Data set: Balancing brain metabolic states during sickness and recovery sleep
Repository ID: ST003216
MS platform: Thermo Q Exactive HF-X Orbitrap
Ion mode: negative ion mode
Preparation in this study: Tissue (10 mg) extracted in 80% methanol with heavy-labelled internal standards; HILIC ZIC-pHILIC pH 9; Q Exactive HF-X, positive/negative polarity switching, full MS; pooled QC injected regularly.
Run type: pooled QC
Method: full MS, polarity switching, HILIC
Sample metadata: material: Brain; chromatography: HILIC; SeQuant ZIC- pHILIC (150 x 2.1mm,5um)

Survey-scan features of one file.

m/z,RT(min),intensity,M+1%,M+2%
842.5560,1.45,1.3e6,-,-
71.0683,1.45,1.3e6,-,-
371.0658,1.45,1.2e6,-,-
866.5561,1.45,1.1e6,-,-
568.2678,1.45,9.8e5,30,-
284.3052,1.45,8.0e5,-,-
95.9800,1.45,7.3e5,-,-
868.5712,1.45,6.5e5,40,-
699.4972,1.45,6.0e5,-,-
715.6098,1.45,5.8e5,-,-
165.0461,1.45,5.0e5,-,-
297.2799,1.45,4.9e5,-,-
431.0324,1.45,4.8e5,-,-
792.5407,1.45,4.8e5,-,-
301.0227,1.45,4.2e5,-,-
243.0530,1.45,3.7e5,-,-
291.1959,1.45,3.4e5,-,-
199.1337,1.45,3.1e5,-,-
848.6026,1.45,3.1e5,-,-
507.0301,1.45,3.0e5,-,-
240.0557,1.45,3.0e5,-,-
723.5952,1.47,1.1e6,53,-
284.6576,1.47,8.5e5,-,-
281.8806,1.47,7.7e5,-,-
357.0137,1.47,5.1e5,-,-
794.5560,1.47,4.9e5,-,-
315.0576,1.47,4.7e5,-,-
310.3113,1.47,4.5e5,-,-
758.5707,1.47,3.6e5,-,-
177.0919,1.47,3.6e5,-,-
846.5869,1.47,3.2e5,-,-
608.3207,1.47,3.0e5,-,-
87.0451,1.49,3.6e6,-,-
401.2904,1.49,2.8e6,25,-
71.0677,1.49,1.3e6,-,-
221.0819,1.49,3.7e5,-,-
241.1444,1.49,3.0e5,-,-
283.3033,1.51,3.9e6,-,-
297.2431,1.51,3.4e6,20,-
269.2484,1.51,3.0e6,19,-
283.2521,1.51,2.5e6,-,-
420.2963,1.51,1.9e6,-,-
329.2693,1.51,1.2e6,-,-
167.0199,1.51,1.1e6,-,-
189.0919,1.51,1.1e6,-,-
145.0504,1.51,1.0e6,-,-
843.5591,1.51,8.9e5,35,-
76.9699,1.51,5.7e5,-,-
619.2888,1.51,5.4e5,-,-
373.2592,1.51,5.0e5,-,-
485.2801,1.51,4.5e5,-,-
355.1677,1.51,4.3e5,-,-
139.0228,1.51,4.0e5,-,-
358.9928,1.51,3.1e5,-,-
847.5894,1.51,3.1e5,-,-
433.0115,1.51,2.9e5,-,-
133.0657,1.53,3.8e6,-,-
205.1596,1.53,2.8e6,19,-
358.3041,1.53,1.4e6,-,-
393.2775,1.53,1.4e6,20,32
70.5709,1.53,1.1e6,-,-
285.1259,1.53,1.1e6,-,-
163.0616,1.53,1.1e6,-,-
70.5715,1.53,1.1e6,-,-
165.0437,1.53,7.9e5,-,-
403.3063,1.53,7.5e5,-,-
870.5864,1.53,6.6e5,46,-
371.2800,1.53,6.4e5,-,-
771.5053,1.53,5.8e5,55,-
822.5774,1.53,5.1e5,-,-
867.5590,1.53,4.6e5,-,-
373.2955,1.53,3.7e5,-,-
141.0919,1.53,3.5e5,-,-
166.0509,1.53,3.1e5,-,-
742.5393,1.53,3.0e5,-,-
820.5717,1.55,4.0e6,-,-
296.2591,1.55,3.9e6,21,-
298.2747,1.55,2.3e6,16,-
184.9610,1.55,1.7e6,-,-
299.2586,1.55,1.5e6,-,-
280.2648,1.55,1.4e6,30,-
97.0294,1.55,1.3e6,-,-
457.1865,1.55,1.2e6,26,-
219.1025,1.55,1.0e6,-,-
344.2803,1.55,1.0e6,-,-
314.2696,1.55,9.2e5,-,-
326.2699,1.55,8.0e5,-,-
385.1783,1.55,5.6e5,-,-
300.0258,1.55,5.0e5,-,-
395.2433,1.55,4.8e5,-,-
417.3218,1.55,4.8e5,-,-
310.2384,1.55,4.1e5,-,-
268.2642,1.55,3.7e5,-,-
191.0712,1.55,3.6e5,-,-
211.1338,1.55,3.6e5,-,-
145.0868,1.55,2.9e5,-,-
242.1760,1.56,4.1e6,14,-
312.2541,1.56,1.1e6,-,-
255.2391,1.56,1.1e6,-,-
233.1545,1.56,8.5e5,-,-
528.3090,1.56,5.5e5,-,-
127.0399,1.56,5.1e5,-,-
268.2282,1.56,4.4e5,-,-
223.1338,1.56,4.2e5,-,-
255.2019,1.56,3.6e5,-,-
125.0970,1.56,3.5e5,-,-
221.1546,1.56,3.5e5,-,-
239.0669,1.56,3.5e5,-,-
243.1711,1.56,3.1e5,-,-
818.5562,1.56,2.9e5,-,-
129.0919,1.58,4.4e6,8,-
155.1076,1.58,7.4e5,-,-
134.0691,1.58,4.0e5,-,-
185.1181,1.58,3.6e5,-,-
143.1076,1.60,4.5e6,-,-
121.0293,1.60,4.1e6,-,-
167.0379,1.60,3.2e6,-,-
226.1811,1.60,1.2e6,14,-
284.2774,1.60,6.4e5,-,-
791.5924,1.60,3.0e5,-,-
70.8169,1.62,3.9e6,-,-
112.9854,1.62,3.6e6,-,-
174.0406,1.62,2.4e6,-,-
462.2988,1.62,2.1e6,30,-
185.0276,1.62,1.0e6,-,-
241.0845,1.62,6.2e5,-,-
127.0763,1.62,5.4e5,-,-
212.1654,1.62,3.9e5,-,-
286.2743,1.62,3.2e5,-,-
500.2780,1.64,3.1e6,25,-
464.3141,1.64,7.2e5,-,-
431.2283,1.64,4.7e5,-,-
229.1556,1.64,4.5e5,-,-
789.5765,1.64,3.3e5,66,-
478.2936,1.66,2.7e6,24,-
480.3092,1.66,1.5e6,28,-
163.1127,1.66,6.9e5,-,-
159.0660,1.66,6.7e5,-,-
228.1603,1.66,6.6e5,-,-
215.1105,1.66,6.3e5,-,-
214.0542,1.66,4.6e5,-,-
153.0919,1.66,3.4e5,-,-
93.0345,1.68,3.6e6,-,-
138.0195,1.68,3.2e6,-,-
107.0362,1.68,2.5e6,-,-
109.0406,1.68,1.7e6,-,-
171.1025,1.68,1.6e6,11,-
132.0565,1.68,1.3e6,-,-
83.0250,1.68,1.2e6,-,-
82.0410,1.68,1.1e6,-,-
121.0518,1.68,1.1e6,-,-
148.0515,1.68,9.6e5,-,-
145.0518,1.68,9.5e5,-,-
134.0359,1.68,8.1e5,-,-
150.0671,1.68,7.2e5,-,-
136.0514,1.68,7.1e5,-,-
124.0514,1.68,6.7e5,-,-
122.0358,1.68,6.4e5,-,-
120.0565,1.68,6.0e5,-,-
91.0300,1.68,5.9e5,-,-
163.0763,1.68,4.8e5,-,-
111.0562,1.68,3.1e5,-,-
105.0376,1.69,3.0e6,-,-
436.2829,1.69,7.2e5,-,-
301.1205,1.69,5.3e5,-,-
301.0054,1.69,3.7e5,-,-
300.1813,1.71,2.2e6,18,-
452.2780,1.71,1.4e6,31,-
357.2028,1.71,1.4e6,24,-
628.3255,1.71,4.2e5,-,-
457.2357,1.71,3.8e5,-,-
300.1575,1.71,3.7e5,-,-
302.9847,1.71,3.5e5,-,-
199.0069,1.71,3.4e5,-,-
572.2181,1.71,3.2e5,-,-
199.0973,1.71,2.9e5,-,-
584.3571,1.73,2.0e6,29,-
437.2669,1.73,1.7e6,24,-
463.2829,1.73,8.3e5,18,42
99.0087,1.73,7.3e5,-,-
483.1158,1.73,7.0e5,-,-
604.3255,1.73,6.9e5,28,-
170.1185,1.73,6.1e5,-,-
199.7694,1.73,5.0e5,-,-
490.2935,1.73,4.8e5,-,-
137.0242,1.73,4.2e5,-,-
155.0712,1.73,4.2e5,-,-
341.0192,1.73,3.1e5,-,-
582.3412,1.75,3.8e6,29,-
254.1161,1.75,1.8e6,-,-
157.0868,1.75,1.2e6,-,-
131.0711,1.75,1.1e6,-,-
461.2671,1.75,9.5e5,-,-
520.3405,1.75,7.0e5,31,-
149.0606,1.75,5.4e5,-,-
202.1083,1.75,4.9e5,-,-
492.3093,1.75,3.5e5,-,-
403.0197,1.75,3.5e5,-,-
93.0345,1.77,3.8e6,-,-
225.0075,1.77,2.4e6,-,-
